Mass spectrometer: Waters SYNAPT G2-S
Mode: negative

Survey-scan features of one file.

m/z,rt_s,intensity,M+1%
295.158,620,3.8e2,-
526.764,620,3.5e2,-
722.769,620,3.2e2,-
334.921,620,2.8e2,-
238.815,620,2.8e2,-
294.182,620,2.6e2,-
233.972,620,2.4e2,-
799.720,620,2.2e2,-
369.172,624,1.5e3,-
510.786,624,4.2e2,-
602.783,624,2.8e2,-
458.775,624,2.6e2,-
327.127,624,2.3e2,-
646.857,624,1.9e2,-
132.900,624,1.8e2,-
442.893,628,5.9e2,-
822.721,628,4.2e2,-
292.986,628,3.6e2,-
832.742,628,3.6e2,-
746.703,628,3.3e2,-
794.704,628,3.1e2,-
764.754,628,2.8e2,-
754.726,628,2.5e2,-
101.942,628,2.3e2,-
678.794,631,5.4e2,-
710.750,631,4.7e2,-
790.762,631,4.1e2,-
365.139,631,4.1e2,-
774.785,631,3.4e2,-
705.804,631,3.3e2,-
350.892,631,2.8e2,-
826.805,631,2.8e2,-
558.795,631,2.3e2,-
521.912,631,1.6e2,-
584.791,636,6.0e2,-
280.897,636,5.5e2,-
386.934,636,2.0e2,-
432.845,640,6.1e2,-
696.769,640,5.4e2,-
102.932,640,5.1e2,-
820.701,640,4.1e2,-
207.935,640,3.5e2,-
654.786,640,3.1e2,-
664.824,640,2.6e2,-
668.749,640,2.5e2,-
673.860,640,1.8e2,-
806.783,640,1.5e2,-
246.040,648,3.9e2,-
726.714,648,3.3e2,-
212.001,648,2.4e2,-
398.878,648,2.4e2,-
146.939,648,2.4e2,-
808.835,653,4.9e2,-
820.730,653,2.2e2,-
502.842,656,2.7e2,-
225.956,656,2.5e2,-
100.926,656,2.2e2,-
167.033,656,2.2e2,-
144.046,656,2.1e2,-
814.694,656,2.1e2,-
236.960,660,3.4e2,-
796.702,660,2.8e2,-
841.772,660,2.0e2,-
721.769,660,1.9e2,-
808.827,664,5.3e2,-
762.768,664,4.5e2,39
848.704,664,3.6e2,-
724.870,664,3.2e2,-
129.931,664,2.0e2,-
819.748,664,1.9e2,-
518.814,664,1.6e2,-
668.759,668,6.7e2,-
680.797,668,3.9e2,-
537.890,668,3.3e2,-
146.922,668,2.7e2,-
800.716,668,2.6e2,-
730.720,668,2.5e2,-
600.786,668,2.5e2,-
652.785,673,1.1e3,-
706.801,673,6.0e2,-
324.890,673,4.0e2,-
491.359,673,3.7e2,-
341.200,673,2.8e2,-
823.755,673,2.2e2,-
327.126,673,1.9e2,-
298.155,676,6.3e2,-
237.944,676,5.4e2,-
780.737,676,4.4e2,-
621.842,676,3.9e2,-
296.872,676,3.7e2,-
578.868,676,3.2e2,-
825.808,676,2.8e2,-
448.825,676,2.8e2,-
766.758,676,2.5e2,-
825.729,676,2.2e2,-
114.989,676,1.6e2,-
246.038,681,4.3e2,-
141.924,681,4.2e2,-
806.730,681,3.8e2,59
673.860,681,2.2e2,-
